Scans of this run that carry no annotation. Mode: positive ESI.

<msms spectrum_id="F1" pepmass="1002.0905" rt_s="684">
<mzs>226.954 252.880 430.924 470.338 494.565 495.567 496.573 529.007 587.498 609.815 702.868 747.481 800.864 931.886</mzs>
<intensities>15 8 11 10 100 25 11 8 8 6 7 9 10 7</intensities>
</msms>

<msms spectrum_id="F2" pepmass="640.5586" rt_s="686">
<mzs>108.075 130.066 159.971 170.094 199.092 226.949 283.259 440.935 485.772 505.005 569.300 638.559 638.685 640.566</mzs>
<intensities>12 11 14 13 15 21 26 12 12 13 19 22 13 100</intensities>
</msms>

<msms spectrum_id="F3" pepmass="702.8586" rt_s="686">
<mzs>158.965 158.988 226.952 336.206 345.167 346.162 362.926 430.911 566.894 634.871 640.409 698.972 699.406 699.986</mzs>
<intensities>42 11 59 12 14 14 20 100 16 13 11 20 16 13</intensities>
</msms>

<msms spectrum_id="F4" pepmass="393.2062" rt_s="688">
<mzs>158.964 189.009 191.934 214.142 220.999 226.951 290.958 325.053 385.730 390.246 390.324 390.379 391.068 393.206</mzs>
<intensities>9 4 4 4 4 4 4 5 5 4 4 4 4 100</intensities>
</msms>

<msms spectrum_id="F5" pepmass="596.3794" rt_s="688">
<mzs>173.082 226.953 262.246 362.925 430.916 456.842 525.290 526.297 531.529 558.563 575.554 593.343 594.646 596.381</mzs>
<intensities>26 49 44 42 30 24 53 23 31 23 39 29 28 100</intensities>
</msms>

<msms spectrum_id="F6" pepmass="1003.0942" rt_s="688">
<mzs>158.963 226.951 226.983 247.161 265.953 270.972 456.869 494.564 495.567 498.900 591.575 602.458 602.541 614.536</mzs>
<intensities>10 17 6 5 5 5 6 100 23 6 5 5 5 6</intensities>
</msms>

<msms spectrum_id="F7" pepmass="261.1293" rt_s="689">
<mzs>154.869 183.018 187.063 189.187 201.152 259.072 259.115 259.223 259.280 261.131</mzs>
<intensities>3 3 3 3 3 3 16 2 3 100</intensities>
</msms>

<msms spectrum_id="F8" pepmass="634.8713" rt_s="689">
<mzs>109.110 125.107 158.963 226.950 265.957 288.915 362.925 392.171 430.915 431.931 451.296 493.461 498.899 632.115</mzs>
<intensities>12 13 40 100 10 10 76 11 29 18 10 11 19 13</intensities>
</msms>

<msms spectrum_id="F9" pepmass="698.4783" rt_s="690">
<mzs>158.964 182.058 226.950 311.287 312.297 362.922 430.908 440.300 498.900 566.889 591.380 669.464 673.166 698.483</mzs>
<intensities>24 17 90 24 21 26 58 17 21 39 17 17 28 100</intensities>
</msms>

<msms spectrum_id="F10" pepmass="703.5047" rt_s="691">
<mzs>158.963 226.950 294.183 345.152 363.930 430.913 479.264 498.897 551.327 591.391 592.385 700.530 701.396 703.510</mzs>
<intensities>13 31 7 8 7 12 11 7 7 12 9 7 7 100</intensities>
</msms>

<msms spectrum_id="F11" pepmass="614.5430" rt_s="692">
<mzs>95.064 106.948 108.082 109.088 149.131 262.252 271.127 330.365 582.560 600.577 601.561 611.934 612.392 614.547</mzs>
<intensities>2 2 2 2 2 4 2 2 2 9 3 2 2 100</intensities>
</msms>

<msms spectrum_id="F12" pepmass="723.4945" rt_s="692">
<mzs>158.963 226.952 285.239 362.925 469.276 495.292 496.301 515.882 590.547 657.364 685.438 686.441 687.437 723.504</mzs>
<intensities>10 12 9 9 18 16 10 8 13 16 11 8 8 100</intensities>
</msms>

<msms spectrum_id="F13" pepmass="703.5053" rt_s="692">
<mzs>158.964 226.953 362.929 430.913 479.259 480.268 566.889 591.381 592.394 640.569 700.388 701.399 701.656 703.510</mzs>
<intensities>25 33 18 27 14 13 17 39 23 16 10 18 10 100</intensities>
</msms>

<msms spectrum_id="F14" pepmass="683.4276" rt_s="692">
<mzs>150.127 170.084 173.075 226.955 345.233 362.927 429.093 430.921 597.046 613.341 614.549 615.551 616.563 683.430</mzs>
<intensities>19 5 5 8 5 10 8 8 6 6 32 29 7 100</intensities>
</msms>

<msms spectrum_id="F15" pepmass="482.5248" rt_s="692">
<mzs>158.966 226.948 254.288 255.307 256.259 327.200 413.235 441.296 442.303 465.528 480.262 480.441 480.513 482.530</mzs>
<intensities>13 21 16 24 17 13 13 44 23 19 12 12 92 100</intensities>
</msms>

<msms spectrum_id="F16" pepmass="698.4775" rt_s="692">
<mzs>158.963 226.953 253.070 283.106 311.295 363.014 430.917 490.884 498.906 566.898 634.884 696.490 696.572 698.487</mzs>
<intensities>18 41 18 15 22 15 29 18 19 27 27 20 15 100</intensities>
</msms>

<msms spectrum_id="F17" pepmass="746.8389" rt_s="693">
<mzs>226.952 270.980 495.291 496.296 614.548 615.548 653.318 693.350 709.382 710.383 711.384 720.942 743.441 744.828</mzs>
<intensities>4 4 4 4 7 5 5 5 100 37 15 4 5 5</intensities>
</msms>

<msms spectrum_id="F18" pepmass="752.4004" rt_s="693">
<mzs>226.950 495.292 614.545 615.553 693.352 709.380 710.385 711.381 712.381 713.387 748.572 749.517 750.521 752.409</mzs>
<intensities>6 5 20 7 5 100 57 81 29 6 5 29 27 6</intensities>
</msms>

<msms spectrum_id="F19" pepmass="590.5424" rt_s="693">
<mzs>135.117 158.963 221.137 250.253 262.253 263.257 280.265 421.190 555.857 556.553 557.547 574.555 575.558 590.549</mzs>
<intensities>10 10 10 20 93 21 23 11 11 20 14 100 42 48</intensities>
</msms>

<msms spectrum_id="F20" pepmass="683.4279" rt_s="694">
<mzs>150.129 174.939 209.042 225.043 226.953 253.067 429.096 447.893 613.332 614.549 615.550 616.552 679.415 683.434</mzs>
<intensities>8 7 8 8 12 11 9 7 9 44 18 13 7 100</intensities>
</msms>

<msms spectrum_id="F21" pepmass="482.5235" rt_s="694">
<mzs>97.973 122.094 209.047 228.233 254.285 258.273 272.154 389.179 412.313 441.295 442.300 444.227 480.513 482.529</mzs>
<intensities>8 7 8 7 7 10 8 7 7 38 26 8 100 95</intensities>
</msms>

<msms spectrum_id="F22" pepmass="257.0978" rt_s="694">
<mzs>133.082 159.124 187.050 255.142 255.195 257.099</mzs>
<intensities>6 9 7 6 4 100</intensities>
</msms>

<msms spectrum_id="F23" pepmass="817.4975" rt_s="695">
<mzs>185.044 226.951 430.901 495.295 496.299 536.287 640.551 749.517 750.523 751.530 771.498 814.567 815.513 815.656</mzs>
<intensities>5 17 7 15 7 8 6 100 50 14 7 8 27 7</intensities>
</msms>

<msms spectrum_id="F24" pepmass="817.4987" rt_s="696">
<mzs>158.963 226.952 430.909 495.291 749.516 750.519 751.519 752.523 771.506 772.506 814.573 815.513 815.659</mzs>
<intensities>3 11 5 8 100 34 16 4 5 3 5 23 5</intensities>
</msms>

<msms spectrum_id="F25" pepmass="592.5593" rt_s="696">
<mzs>173.079 226.951 262.252 263.260 280.262 281.274 284.296 525.285 557.548 574.555 575.557 576.566 590.419 590.546</mzs>
<intensities>16 11 100 12 12 9 10 17 11 67 35 11 9 38</intensities>
</msms>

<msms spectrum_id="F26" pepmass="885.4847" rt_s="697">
<mzs>226.953 294.939 453.524 455.316 470.327 473.299 495.295 495.566 496.297 749.515 750.520 751.531 752.522 883.497</mzs>
<intensities>25 10 6 9 7 9 11 6 7 100 46 15 9 6</intensities>
</msms>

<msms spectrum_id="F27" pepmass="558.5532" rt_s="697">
<mzs>120.988 150.822 185.892 352.895 357.216 362.945 422.886 462.391 501.308 515.308 555.316 556.292 556.334 558.555</mzs>
<intensities>9 11 8 14 9 7 8 7 9 8 14 11 14 100</intensities>
</msms>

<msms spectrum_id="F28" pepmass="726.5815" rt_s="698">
<mzs>122.096 175.083 209.080 226.954 311.265 331.178 685.434 687.440 695.428 710.461 723.501 724.511 724.560 726.579</mzs>
<intensities>18 20 29 38 26 19 100 28 22 19 27 27 24 91</intensities>
</msms>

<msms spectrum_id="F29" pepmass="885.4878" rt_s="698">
<mzs>158.968 226.952 237.217 294.942 362.930 494.560 495.293 496.287 749.517 750.522 751.518 752.518 776.550 815.517</mzs>
<intensities>11 14 8 10 7 7 25 8 100 40 14 7 8 8</intensities>
</msms>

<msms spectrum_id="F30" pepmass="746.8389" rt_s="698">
<mzs>203.051 219.212 237.224 243.084 311.256 473.318 495.291 496.294 547.472 614.545 709.378 710.376 744.028 746.846</mzs>
<intensities>25 12 27 13 44 12 100 34 17 29 86 18 12 24</intensities>
</msms>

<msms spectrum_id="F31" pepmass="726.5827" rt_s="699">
<mzs>226.950 235.059 252.873 298.214 327.142 439.271 463.329 685.436 686.437 687.439 723.514 724.407 724.627 726.583</mzs>
<intensities>31 30 27 23 29 22 24 100 47 39 49 28 29 32</intensities>
</msms>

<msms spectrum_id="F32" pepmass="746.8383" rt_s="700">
<mzs>135.005 158.961 226.951 237.223 311.260 495.289 496.300 521.294 614.546 615.554 709.375 710.386 711.378 746.845</mzs>
<intensities>15 22 19 19 30 24 17 16 22 15 58 27 17 100</intensities>
</msms>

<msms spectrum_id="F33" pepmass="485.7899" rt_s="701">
<mzs>182.182 241.042 243.942 254.284 255.291 259.283 265.967 287.172 441.290 482.527 483.262 483.324 483.532 485.796</mzs>
<intensities>10 8 11 13 12 9 17 10 11 100 9 20 91 25</intensities>
</msms>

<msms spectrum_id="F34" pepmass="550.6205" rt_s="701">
<mzs>282.315 441.299 481.264 482.268 492.550 501.264 503.249 504.254 508.546 509.546 518.888 535.264 548.592 548.859</mzs>
<intensities>22 22 33 28 22 15 16 25 100 29 15 15 19 29</intensities>
</msms>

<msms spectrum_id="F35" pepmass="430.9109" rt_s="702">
<mzs>158.964 197.975 226.951 227.961 311.292 317.122 320.857 348.208 360.130 362.932 374.269 415.251 429.177 429.312</mzs>
<intensities>30 6 100 6 16 8 11 9 6 7 6 10 13 13</intensities>
</msms>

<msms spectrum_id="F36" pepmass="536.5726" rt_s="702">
<mzs>226.950 242.286 264.267 265.968 270.316 284.293 284.333 285.297 320.142 382.883 439.207 469.079 533.352 536.575</mzs>
<intensities>3 3 3 6 3 7 3 4 3 3 3 3 3 100</intensities>
</msms>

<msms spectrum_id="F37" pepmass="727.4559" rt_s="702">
<mzs>130.157 173.148 206.234 226.954 249.193 261.114 352.898 430.911 524.815 592.807 685.427 686.437 725.525 727.460</mzs>
<intensities>8 9 9 14 9 9 10 10 17 9 35 14 10 100</intensities>
</msms>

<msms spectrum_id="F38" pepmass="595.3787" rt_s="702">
<mzs>184.886 226.952 262.252 263.256 269.327 280.261 430.917 525.290 556.535 574.554 575.550 592.641 593.374 595.379</mzs>
<intensities>15 23 24 24 13 18 14 33 12 53 27 16 16 100</intensities>
</msms>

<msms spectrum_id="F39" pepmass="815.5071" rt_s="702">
<mzs>129.994 136.114 150.126 158.961 226.953 265.957 320.858 350.955 535.263 744.444 749.520 751.522 813.563 815.512</mzs>
<intensities>10 10 14 15 17 16 10 12 27 11 35 16 10 100</intensities>
</msms>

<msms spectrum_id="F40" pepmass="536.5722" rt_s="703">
<mzs>140.050 226.950 256.277 265.965 282.316 284.294 285.302 336.932 458.965 533.838 534.327 534.569 534.656 536.577</mzs>
<intensities>2 2 2 9 3 11 3 2 2 2 3 3 3 100</intensities>
</msms>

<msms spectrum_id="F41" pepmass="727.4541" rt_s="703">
<mzs>191.070 216.920 226.951 262.255 308.198 327.144 495.325 591.533 685.433 686.446 698.981 705.465 707.764 727.460</mzs>
<intensities>6 9 17 10 6 8 6 8 31 7 6 6 7 100</intensities>
</msms>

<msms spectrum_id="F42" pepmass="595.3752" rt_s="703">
<mzs>136.121 226.949 262.252 263.256 264.260 362.237 362.925 506.559 525.290 526.290 538.587 574.553 593.397 595.379</mzs>
<intensities>11 9 21 16 8 7 20 9 15 9 12 33 10 100</intensities>
</msms>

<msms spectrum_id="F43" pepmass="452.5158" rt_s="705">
<mzs>173.079 175.958 239.164 242.279 245.113 256.299 300.859 329.131 371.142 382.308 413.189 428.803 442.963 452.518</mzs>
<intensities>5 7 4 5 5 5 4 4 4 4 7 6 5 100</intensities>
</msms>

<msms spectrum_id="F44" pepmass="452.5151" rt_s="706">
<mzs>141.124 147.062 182.895 216.928 226.958 232.997 293.910 382.292 391.322 393.202 407.160 413.272 419.754 452.519</mzs>
<intensities>6 4 4 5 4 7 5 4 4 6 5 5 5 100</intensities>
</msms>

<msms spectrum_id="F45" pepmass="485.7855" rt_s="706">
<mzs>158.969 254.285 255.287 347.994 442.298 451.214 464.511 465.530 466.523 471.376 482.268 482.530 483.274 483.533</mzs>
<intensities>5 10 6 5 11 5 12 8 6 5 7 100 7 67</intensities>
</msms>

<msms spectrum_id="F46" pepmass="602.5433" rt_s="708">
<mzs>94.066 122.096 123.098 158.967 226.955 227.117 235.171 362.927 465.217 558.555 599.357 600.350 600.517 602.547</mzs>
<intensities>7 19 8 7 21 7 7 9 7 7 10 8 8 100</intensities>
</msms>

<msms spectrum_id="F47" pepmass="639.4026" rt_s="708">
<mzs>108.084 122.099 130.162 226.953 259.122 265.958 282.316 283.266 294.942 300.989 362.931 567.399 569.313 639.408</mzs>
<intensities>10 11 9 20 11 10 16 10 10 10 9 9 27 100</intensities>
</msms>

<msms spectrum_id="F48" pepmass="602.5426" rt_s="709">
<mzs>122.097 158.967 173.077 226.950 401.933 495.560 499.008 532.565 558.556 559.558 598.901 599.345 599.942 602.548</mzs>
<intensities>28 14 7 24 19 7 7 7 7 9 7 10 7 100</intensities>
</msms>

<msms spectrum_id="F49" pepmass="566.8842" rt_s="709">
<mzs>158.963 209.048 226.950 282.314 294.935 362.924 430.914 520.582 523.409 529.313 563.370 563.607 564.600 565.376</mzs>
<intensities>53 15 100 22 23 76 50 21 14 13 14 14 21 21</intensities>
</msms>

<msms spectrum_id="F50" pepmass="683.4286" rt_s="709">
<mzs>150.129 175.033 203.105 226.951 236.990 263.128 379.088 495.269 613.357 614.379 681.489 681.526 681.793 683.432</mzs>
<intensities>6 6 5 17 5 6 7 6 7 6 7 11 7 100</intensities>
</msms>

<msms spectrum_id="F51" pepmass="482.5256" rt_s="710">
<mzs>228.233 254.285 256.260 258.277 441.303 442.300 464.521 465.515 480.512 482.530</mzs>
<intensities>3 9 3 2 3 3 3 2 59 100</intensities>
</msms>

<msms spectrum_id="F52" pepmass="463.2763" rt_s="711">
<mzs>90.978 107.972 129.987 144.080 149.022 158.968 184.892 226.952 271.166 326.881 393.213 461.139 461.207 461.284</mzs>
<intensities>39 35 36 41 34 74 33 100 37 38 46 34 43 57</intensities>
</msms>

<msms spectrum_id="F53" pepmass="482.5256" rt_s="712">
<mzs>209.045 226.253 228.235 254.286 256.269 257.291 258.281 282.315 441.295 442.300 464.517 465.524 480.515 482.529</mzs>
<intensities>3 6 5 8 6 4 3 3 5 5 4 3 56 100</intensities>
</msms>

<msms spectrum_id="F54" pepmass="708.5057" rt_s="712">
<mzs>439.204 440.202 495.267 496.270 551.331 552.332 552.409 607.389 608.399 663.453 664.457 665.462 679.463 708.512</mzs>
<intensities>30 18 73 53 41 28 7 34 10 64 49 12 8 100</intensities>
</msms>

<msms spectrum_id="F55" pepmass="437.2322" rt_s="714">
<mzs>149.024 170.152 191.023 227.123 251.045 368.950 375.258 399.188 399.220 406.229 434.350 435.203 435.232 437.235</mzs>
<intensities>5 5 4 5 6 4 4 4 4 5 4 4 4 100</intensities>
</msms>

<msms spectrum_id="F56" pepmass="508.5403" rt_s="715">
<mzs>64.899 226.950 229.025 256.264 304.978 371.161 439.165 441.302 481.160 500.797 505.549 505.775 506.323 508.545</mzs>
<intensities>7 9 6 11 8 6 5 9 5 6 14 7 8 100</intensities>
</msms>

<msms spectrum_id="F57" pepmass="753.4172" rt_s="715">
<mzs>94.067 158.961 226.952 264.929 331.226 381.012 424.271 498.900 683.440 685.436 686.439 687.451 711.378 753.426</mzs>
<intensities>17 5 16 6 5 5 5 6 12 100 45 9 6 20</intensities>
</msms>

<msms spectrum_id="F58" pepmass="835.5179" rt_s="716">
<mzs>158.965 173.079 174.082 176.141 226.951 498.903 566.886 634.885 702.864 719.465 771.476 831.594 832.594 833.611</mzs>
<intensities>6 100 13 6 39 6 8 10 15 5 8 16 10 13</intensities>
</msms>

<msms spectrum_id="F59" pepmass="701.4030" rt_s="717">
<mzs>158.966 226.952 362.924 371.186 430.915 498.913 519.827 566.884 622.416 686.456 698.596 698.995 699.607 701.405</mzs>
<intensities>32 48 14 10 64 16 10 20 11 15 11 13 13 100</intensities>
</msms>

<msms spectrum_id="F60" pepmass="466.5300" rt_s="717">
<mzs>214.252 226.950 242.250 242.284 265.959 272.281 283.180 362.938 431.963 463.288 463.776 464.284 464.517 466.532</mzs>
<intensities>8 13 9 11 14 7 7 8 7 16 11 17 9 100</intensities>
</msms>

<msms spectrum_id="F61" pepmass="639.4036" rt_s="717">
<mzs>122.094 129.988 136.118 200.944 226.952 237.159 283.258 421.226 430.906 497.273 570.342 596.471 606.389 639.408</mzs>
<intensities>8 7 6 6 17 7 9 6 8 8 13 7 12 100</intensities>
</msms>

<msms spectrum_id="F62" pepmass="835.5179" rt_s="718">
<mzs>158.964 173.078 174.082 226.952 362.924 430.911 498.897 566.891 634.876 702.859 770.851 831.599 832.595 833.604</mzs>
<intensities>7 100 6 38 5 10 5 14 7 9 4 9 14 6</intensities>
</msms>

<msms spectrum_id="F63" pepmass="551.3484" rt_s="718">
<mzs>216.930 227.125 254.303 282.309 305.159 438.194 481.255 492.548 508.543 518.326 531.320 548.563 549.368 551.356</mzs>
<intensities>10 9 9 11 8 8 24 14 14 9 9 13 9 100</intensities>
</msms>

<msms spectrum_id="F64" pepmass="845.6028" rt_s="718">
<mzs>182.195 226.951 233.082 243.940 251.088 265.959 279.089 280.088 297.093 307.158 685.434 785.582 843.506 845.609</mzs>
<intensities>13 18 18 12 20 14 31 16 12 11 13 12 31 100</intensities>
</msms>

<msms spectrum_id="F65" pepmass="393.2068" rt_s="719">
<mzs>153.109 158.962 226.952 243.726 255.930 256.233 259.127 281.962 320.285 362.176 381.230 390.212 391.193 393.210</mzs>
<intensities>4 6 11 4 5 4 4 5 4 4 5 4 6 100</intensities>
</msms>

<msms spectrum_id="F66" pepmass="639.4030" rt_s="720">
<mzs>107.074 136.109 158.961 226.957 282.314 303.225 306.976 434.059 502.009 569.318 570.317 571.330 637.373 639.409</mzs>
<intensities>9 8 8 11 8 8 8 8 8 16 19 8 10 100</intensities>
</msms>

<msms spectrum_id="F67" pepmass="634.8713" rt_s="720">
<mzs>158.964 226.952 294.937 310.312 311.284 362.924 376.210 430.914 432.919 498.903 569.316 570.498 572.510 632.922</mzs>
<intensities>79 58 42 14 12 100 12 94 27 26 19 15 13 18</intensities>
</msms>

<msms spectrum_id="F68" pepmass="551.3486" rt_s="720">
<mzs>135.011 150.151 158.963 171.067 226.957 237.143 251.909 296.335 412.292 481.265 492.552 508.548 548.586 551.354</mzs>
<intensities>9 9 8 9 11 9 7 11 8 19 14 13 8 100</intensities>
</msms>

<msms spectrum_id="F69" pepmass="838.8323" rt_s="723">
<mzs>158.965 173.081 226.952 227.957 243.946 253.063 362.929 430.910 566.887 634.899 636.863 702.871 770.842 836.606</mzs>
<intensities>28 21 100 14 16 12 36 16 34 22 13 25 15 12</intensities>
</msms>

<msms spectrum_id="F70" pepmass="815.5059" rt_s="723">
<mzs>150.127 226.951 227.950 265.707 269.095 288.925 362.930 474.935 543.328 547.139 677.097 751.874 813.749 815.511</mzs>
<intensities>80 25 9 9 10 10 18 10 10 9 11 10 11 100</intensities>
</msms>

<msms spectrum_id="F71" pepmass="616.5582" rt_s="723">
<mzs>226.954 265.962 296.083 419.108 464.953 544.976 554.374 613.341 613.443 613.551 613.595 613.895 614.343 614.553</mzs>
<intensities>62 41 34 33 37 33 32 100 37 37 35 34 76 70</intensities>
</msms>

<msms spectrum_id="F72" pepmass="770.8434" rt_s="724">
<mzs>108.079 158.962 226.952 259.117 265.962 362.929 430.911 498.899 566.889 568.388 634.873 670.438 767.497 770.845</mzs>
<intensities>24 51 100 11 16 14 51 49 24 10 20 11 17 18</intensities>
</msms>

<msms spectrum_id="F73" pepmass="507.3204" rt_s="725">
<mzs>141.085 177.111 254.288 256.262 284.295 285.300 422.513 437.234 441.296 464.518 492.555 504.504 505.545 507.327</mzs>
<intensities>15 23 39 50 22 15 16 40 39 16 22 19 84 100</intensities>
</msms>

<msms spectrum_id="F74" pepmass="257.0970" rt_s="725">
<mzs>181.058 185.032 187.060 189.088 190.042 211.958 214.093 239.151 240.165 240.276 255.061 255.191 257.098</mzs>
<intensities>7 7 8 9 7 6 9 8 9 8 8 17 100</intensities>
</msms>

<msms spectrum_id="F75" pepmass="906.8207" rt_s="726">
<mzs>158.963 226.950 227.959 362.929 430.913 437.328 493.348 566.885 577.452 634.880 702.861 770.850 903.561 904.565</mzs>
<intensities>25 100 22 40 41 18 28 21 18 56 36 38 48 28</intensities>
</msms>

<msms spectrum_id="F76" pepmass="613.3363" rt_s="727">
<mzs>122.097 158.963 222.081 226.948 228.952 252.885 262.253 273.142 473.104 473.558 494.575 536.276 611.353 613.338</mzs>
<intensities>10 12 10 10 11 11 10 10 10 11 10 11 12 100</intensities>
</msms>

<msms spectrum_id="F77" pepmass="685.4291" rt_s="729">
<mzs>122.096 150.155 151.149 210.113 217.123 226.948 337.155 550.617 566.875 615.332 620.549 671.778 683.431 685.434</mzs>
<intensities>8 6 6 5 5 22 7 6 6 9 8 8 86 100</intensities>
</msms>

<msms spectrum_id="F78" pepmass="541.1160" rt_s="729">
<mzs>135.003 264.026 265.957 369.208 492.554 493.540 494.517 537.573 537.622 538.587 539.314 539.582 539.615 541.118</mzs>
<intensities>16 12 11 10 10 10 17 12 12 23 18 12 12 100</intensities>
</msms>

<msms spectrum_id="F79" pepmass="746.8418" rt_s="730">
<mzs>127.114 226.955 265.107 294.947 315.161 336.921 343.127 430.918 447.895 530.902 548.890 709.363 744.828 746.845</mzs>
<intensities>10 39 11 12 10 10 10 14 11 10 9 13 13 100</intensities>
</msms>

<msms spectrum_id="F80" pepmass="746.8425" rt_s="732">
<mzs>136.121 158.967 226.951 242.277 270.979 362.922 379.918 583.891 613.353 642.477 705.559 744.426 744.818 746.844</mzs>
<intensities>10 17 9 12 11 17 11 10 12 11 10 12 24 100</intensities>
</msms>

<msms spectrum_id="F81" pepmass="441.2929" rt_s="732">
<mzs>157.986 173.082 265.964 275.118 302.959 324.376 369.190 371.168 410.423 430.182 438.237 438.497 439.182 441.297</mzs>
<intensities>8 7 6 13 6 7 7 7 7 8 11 12 8 100</intensities>
</msms>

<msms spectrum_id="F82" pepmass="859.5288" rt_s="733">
<mzs>151.032 158.962 223.133 226.948 227.957 442.304 462.824 515.896 566.889 592.831 719.844 855.662 857.700 859.537</mzs>
<intensities>11 18 11 58 12 12 11 14 18 11 16 17 11 100</intensities>
</msms>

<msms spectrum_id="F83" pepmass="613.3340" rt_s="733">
<mzs>122.096 158.962 226.955 228.957 252.225 283.257 328.331 338.964 345.207 475.085 581.719 611.342 611.424 613.342</mzs>
<intensities>24 15 11 9 10 13 9 13 9 11 10 10 14 100</intensities>
</msms>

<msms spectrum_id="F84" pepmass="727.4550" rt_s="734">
<mzs>107.969 181.010 218.074 226.952 345.232 454.380 483.526 611.495 640.590 685.434 686.433 687.433 725.608 727.463</mzs>
<intensities>8 8 9 26 8 8 11 8 8 50 60 8 14 100</intensities>
</msms>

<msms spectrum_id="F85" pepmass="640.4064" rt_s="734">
<mzs>84.071 122.098 226.955 265.965 438.531 513.579 560.496 569.305 570.330 637.390 637.516 638.571 638.682 640.408</mzs>
<intensities>15 20 16 18 14 13 15 20 21 15 14 18 29 100</intensities>
</msms>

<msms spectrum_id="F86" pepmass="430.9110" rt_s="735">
<mzs>158.963 172.117 226.952 227.951 294.947 310.283 351.700 362.929 374.279 387.232 429.280 429.316</mzs>
<intensities>7 4 100 9 4 4 3 5 3 3 3 16</intensities>
</msms>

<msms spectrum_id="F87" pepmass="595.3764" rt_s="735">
<mzs>159.981 213.098 226.951 254.286 272.320 282.311 283.973 456.324 467.191 525.292 578.546 592.328 593.510 595.381</mzs>
<intensities>9 9 27 9 9 11 10 10 11 18 9 10 12 100</intensities>
</msms>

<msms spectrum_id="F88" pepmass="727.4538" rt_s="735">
<mzs>226.954 242.924 352.906 362.921 419.739 685.433 685.918 686.436 687.441 723.201 723.479 725.445 725.494 727.457</mzs>
<intensities>9 5 5 5 6 50 5 20 8 6 6 6 8 100</intensities>
</msms>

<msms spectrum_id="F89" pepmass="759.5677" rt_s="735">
<mzs>207.032 226.951 265.964 337.228 466.527 535.319 631.439 647.444 648.449 756.517 756.806 757.031 757.538 759.573</mzs>
<intensities>10 24 9 17 10 10 10 20 23 29 10 35 20 100</intensities>
</msms>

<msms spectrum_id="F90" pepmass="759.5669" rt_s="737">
<mzs>130.164 158.961 226.951 423.199 535.315 556.860 647.442 648.440 649.455 755.448 756.525 757.453 757.524 759.569</mzs>
<intensities>10 14 33 12 15 11 30 11 14 18 21 11 20 100</intensities>
</msms>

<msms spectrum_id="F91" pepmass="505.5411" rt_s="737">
<mzs>165.016 217.082 232.980 259.123 265.964 270.316 286.312 307.157 349.200 437.228 441.295 474.312 503.294 505.545</mzs>
<intensities>27 26 25 25 33 41 29 26 25 54 45 31 38 100</intensities>
</msms>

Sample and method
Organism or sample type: Cyanobacteria
Instrument: maXis
Preparation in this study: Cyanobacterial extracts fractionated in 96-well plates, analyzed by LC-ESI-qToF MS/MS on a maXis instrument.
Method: LC-ESI-qToF MS/MS, maXis
Data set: Cyanobacteria
